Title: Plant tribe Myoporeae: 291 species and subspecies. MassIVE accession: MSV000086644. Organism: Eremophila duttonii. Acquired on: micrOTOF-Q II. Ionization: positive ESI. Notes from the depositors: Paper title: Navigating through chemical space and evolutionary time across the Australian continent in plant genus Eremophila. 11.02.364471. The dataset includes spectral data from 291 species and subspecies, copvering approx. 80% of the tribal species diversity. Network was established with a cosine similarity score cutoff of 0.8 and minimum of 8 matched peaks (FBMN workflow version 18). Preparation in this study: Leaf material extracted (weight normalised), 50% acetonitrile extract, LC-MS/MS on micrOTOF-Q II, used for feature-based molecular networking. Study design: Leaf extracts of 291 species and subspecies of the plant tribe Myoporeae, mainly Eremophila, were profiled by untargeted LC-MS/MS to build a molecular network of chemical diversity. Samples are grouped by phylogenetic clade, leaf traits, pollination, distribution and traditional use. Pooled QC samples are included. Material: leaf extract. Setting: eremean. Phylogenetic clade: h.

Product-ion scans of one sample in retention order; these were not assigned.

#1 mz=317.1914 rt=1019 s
strong (>30%): 177.091 191.105 189.089
medium (5-30%): 245.154 157.063 171.080 301.212 137.060 163.075 217.122 175.073 69.069 243.139 201.088 259.169 227.143 159.079 199.109 203.108 109.103 213.124 173.093 187.082 215.101 299.209 71.086 231.143 241.156

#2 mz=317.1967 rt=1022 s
strong (>30%): 177.091 189.090 157.067 243.136 137.060 163.074
medium (5-30%): 175.074 171.081 245.155 191.108 301.213 129.072 178.097 217.127 187.075 201.095 159.079 69.068 215.106 299.196 109.101 211.111 231.135 71.084 151.075 143.088 197.131 173.096

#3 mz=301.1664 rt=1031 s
strong (>30%): 173.095 229.123 161.100 175.112 227.110 201.122 159.079 147.081 69.068 227.146
medium (5-30%): 211.138 121.067 217.100 243.103 215.133 241.108 201.080 187.113 265.181 283.167 243.144 245.157 193.089 285.191 171.098 199.102 203.113 239.137

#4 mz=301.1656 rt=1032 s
strong (>30%): 229.119 161.099 173.096 175.112 159.080 201.125 244.111
medium (5-30%): 227.108 228.111 177.099 245.112 243.091 145.072 187.110 188.939 145.097 188.119 285.180 283.188 121.085 174.109 83.087

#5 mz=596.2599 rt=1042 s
strong (>30%): 151.076
medium (5-30%): 249.149 561.234 193.084 83.051 247.136 152.077 299.201 165.094 250.153 231.140 263.120
weak (<5%): 191.067 279.117 253.196

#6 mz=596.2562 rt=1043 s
strong (>30%): 151.075 249.150
medium (5-30%): 231.131 193.082 247.130 213.124 83.050 152.079 561.238 147.079 250.150 562.242 279.105 261.122 135.084 231.189 277.174 232.184 295.085 177.092 191.077 173.105 299.201

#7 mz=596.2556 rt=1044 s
strong (>30%): 151.075
medium (5-30%): 249.145 561.218 213.129 247.144 177.089 231.137 83.062 577.380 283.216 562.245 153.094 295.081
weak (<5%): 193.090 109.065 472.258 231.189

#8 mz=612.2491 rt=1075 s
strong (>30%): 151.074
medium (5-30%): 249.148 83.047 281.137 152.076 193.087 231.149 610.280 175.072 139.095 612.255 109.097 520.412 283.238
weak (<5%): 263.111

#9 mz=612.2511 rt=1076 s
strong (>30%): 151.075
medium (5-30%): 249.143 83.048 152.079 213.116 281.135
weak (<5%): 231.137 193.089 181.118

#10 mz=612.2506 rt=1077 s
strong (>30%): 151.075
medium (5-30%): 83.048 249.147 152.079
weak (<5%): 281.142 183.064 231.146 250.158 139.120 173.094 610.254

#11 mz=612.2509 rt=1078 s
strong (>30%): 151.076
medium (5-30%): 249.147 83.050 231.136 152.078
weak (<5%): 181.122 193.083 250.153 281.135 183.064

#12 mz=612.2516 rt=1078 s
strong (>30%): 151.075
medium (5-30%): 249.145 83.049 152.081 213.121 231.137 173.093 281.140 181.121
weak (<5%): 133.062 250.147 193.089 201.070 91.056 175.074

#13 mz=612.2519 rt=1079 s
strong (>30%): 151.075
medium (5-30%): 249.146 83.048 152.076
weak (<5%): 213.130 193.087 201.075 181.117 173.092 231.143 133.064

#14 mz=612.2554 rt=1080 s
strong (>30%): 151.075
medium (5-30%): 249.147 231.135 83.048 152.078
weak (<5%): 281.129 109.067 213.127 183.101 315.191 559.247 577.304

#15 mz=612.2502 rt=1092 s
strong (>30%): 151.076
medium (5-30%): 83.049 231.138 249.145 193.087 152.079 147.078 213.127 181.119
weak (<5%): 314.206 135.077 334.193 233.090 191.170

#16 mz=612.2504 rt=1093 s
strong (>30%): 151.076
medium (5-30%): 249.148 83.051 231.138 193.087 147.077 152.078 213.122 173.095 181.118 281.151
weak (<5%): 135.120 135.080 183.068 167.080 345.142 147.023 182.089 214.129 596.283 251.087 283.164

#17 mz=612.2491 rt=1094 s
strong (>30%): 151.074
medium (5-30%): 83.048 249.155 193.083 231.139
weak (<5%): 183.063 152.081 213.138 173.102 183.106 147.079 281.143 135.123 363.156

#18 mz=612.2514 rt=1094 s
strong (>30%): 151.075
medium (5-30%): 83.049 249.148 152.076 231.136 193.083 281.134 213.122
weak (<5%): 214.126 149.098 250.157 133.071 183.072 173.101 105.067 181.117 187.061

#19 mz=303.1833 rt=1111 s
strong (>30%): 191.072
medium (5-30%): 177.089 109.104 145.065 173.057 192.075 163.072 69.069 67.056 193.079 151.034 205.084 137.059 171.074 145.104 175.077 188.119 178.101 192.120 195.109 201.088 159.085 174.079 81.075 184.129 95.084 121.059 177.050

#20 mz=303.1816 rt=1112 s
strong (>30%): 191.072 109.100
medium (5-30%): 177.086 145.062 163.075 192.072 173.057 81.070 177.051 205.086 159.080 193.082 69.071 175.075 195.099 174.068 67.052 230.124 229.124 149.062 157.065 203.095 164.076 110.104 160.078 117.069 71.084
weak (<5%): 217.119

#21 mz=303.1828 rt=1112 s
strong (>30%): 191.069 109.102
medium (5-30%): 192.077 163.075 145.063 177.088 205.086 173.057 193.081 175.072 67.053 69.068 159.082 81.069 173.090 119.083
weak (<5%): 174.060 159.126 117.070 151.033 231.161 212.116 151.076 203.108 133.102 201.089 189.123 213.136

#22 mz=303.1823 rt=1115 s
strong (>30%): 191.070
medium (5-30%): 145.065 192.075 109.101 163.075 173.059 177.082 205.084 69.071 117.070 174.065 193.083 159.081
weak (<5%): 229.117 194.085 157.060 67.053 217.117 131.101 285.174

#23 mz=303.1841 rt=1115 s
strong (>30%): 191.071
medium (5-30%): 163.078 192.072 145.062 177.090 109.099 173.053 205.086 193.082 69.072 137.059 151.036 67.054 146.064 174.068
weak (<5%): 177.059 117.069 159.083 164.079 201.129 110.106 211.118 259.189 175.075 187.079 159.043 201.094

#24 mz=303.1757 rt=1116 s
strong (>30%): 191.070
medium (5-30%): 163.073 109.102 192.073 145.065 205.087 177.095 173.058 69.068 159.082 164.082 193.086 189.085 177.060
weak (<5%): 174.072 137.058 229.132 133.101 81.070 104.056 301.172 93.074 215.104 175.076 257.184 178.055 217.139

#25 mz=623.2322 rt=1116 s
strong (>30%): 623.240
medium (5-30%): 605.244 606.242 545.222 299.197 607.264 573.179 317.257 341.096 273.143 574.217 323.114

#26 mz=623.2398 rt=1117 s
strong (>30%): 623.246 605.227
medium (5-30%): 545.236 606.256 605.328 299.199 546.205
weak (<5%): 297.196 559.601 607.229

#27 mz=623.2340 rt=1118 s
strong (>30%): 623.242
medium (5-30%): 605.234 606.234
weak (<5%): 545.204 573.209 350.231 306.150

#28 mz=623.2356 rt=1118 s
strong (>30%): 623.243
medium (5-30%): 605.241 606.243 606.344 545.218 573.213
weak (<5%): 271.140 607.250 299.197 621.187 546.236 513.186 574.179

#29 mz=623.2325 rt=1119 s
strong (>30%): 605.231 606.236 605.308
medium (5-30%): 545.232 607.234 573.233 299.196 327.155 291.151 573.365 273.173 331.191 411.176

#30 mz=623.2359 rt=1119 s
strong (>30%): 623.244
medium (5-30%): 605.237 606.238 545.227 299.208 574.189 595.264
weak (<5%): 85.023 607.236 573.223 175.093 177.091 606.351 273.135
